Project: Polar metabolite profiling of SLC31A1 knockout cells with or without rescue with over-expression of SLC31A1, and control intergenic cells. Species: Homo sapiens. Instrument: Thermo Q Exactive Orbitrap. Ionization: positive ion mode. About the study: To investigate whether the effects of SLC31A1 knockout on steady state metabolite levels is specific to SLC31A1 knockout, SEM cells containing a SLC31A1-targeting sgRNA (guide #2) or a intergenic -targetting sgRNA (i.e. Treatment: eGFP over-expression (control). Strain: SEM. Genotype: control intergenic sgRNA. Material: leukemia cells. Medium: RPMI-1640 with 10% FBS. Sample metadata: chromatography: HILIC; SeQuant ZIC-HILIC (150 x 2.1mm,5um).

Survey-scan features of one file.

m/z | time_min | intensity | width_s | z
273.206 | 3.05 | 1.9e5 | 35 | -
158.165 | 3.05 | 1.9e5 | 45 | -
123.051 | 3.05 | 1.8e5 | 8 | -
235.119 | 3.07 | 2.1e6 | 19 | -
246.170 | 3.07 | 1.2e6 | 32 | -
113.107 | 3.07 | 7.1e5 | 59 | -
248.078 | 3.07 | 5.8e5 | 18 | -
180.077 | 3.07 | 5.2e5 | 14 | -
101.017 | 3.07 | 4.2e5 | 10 | -
431.384 | 3.07 | 4.0e5 | 50 | -
761.994 | 3.07 | 3.9e5 | 22 | -
141.077 | 3.07 | 3.8e5 | 16 | -
135.066 | 3.07 | 2.9e5 | 34 | -
212.055 | 3.07 | 2.7e5 | 26 | -
198.087 | 3.07 | 2.4e5 | 21 | -
623.248 | 3.07 | 2.4e5 | 29 | -
119.060 | 3.07 | 2.4e5 | 29 | -
535.210 | 3.07 | 1.9e5 | 16 | -
343.134 | 3.07 | 1.9e5 | 14 | -
307.217 | 3.07 | 1.9e5 | 29 | -
329.097 | 3.07 | 1.8e5 | 18 | -
369.161 | 3.07 | 1.6e5 | 22 | -
126.102 | 3.10 | 1.6e6 | 6 | -
167.093 | 3.10 | 1.6e6 | 18 | -
153.113 | 3.10 | 8.5e5 | 6 | -
128.118 | 3.10 | 7.4e5 | 13 | -
125.090 | 3.10 | 4.7e5 | 8 | -
263.096 | 3.10 | 2.6e5 | 19 | -
595.242 | 3.10 | 1.9e5 | 45 | -
197.092 | 3.10 | 1.8e5 | 42 | -
225.123 | 3.10 | 1.8e5 | 19 | -
190.050 | 3.10 | 1.6e5 | 16 | -
227.066 | 3.10 | 1.6e5 | 16 | -
166.086 | 3.13 | 2.2e5 | 37 | -
245.099 | 3.15 | 8.9e5 | 21 | -
349.110 | 3.15 | 8.3e5 | 30 | -
90.055 | 3.15 | 4.1e5 | 19 | -
159.076 | 3.15 | 2.4e5 | 75 | -
96.056 | 3.15 | 1.9e5 | 8 | -
103.955 | 3.15 | 1.8e5 | 19 | -
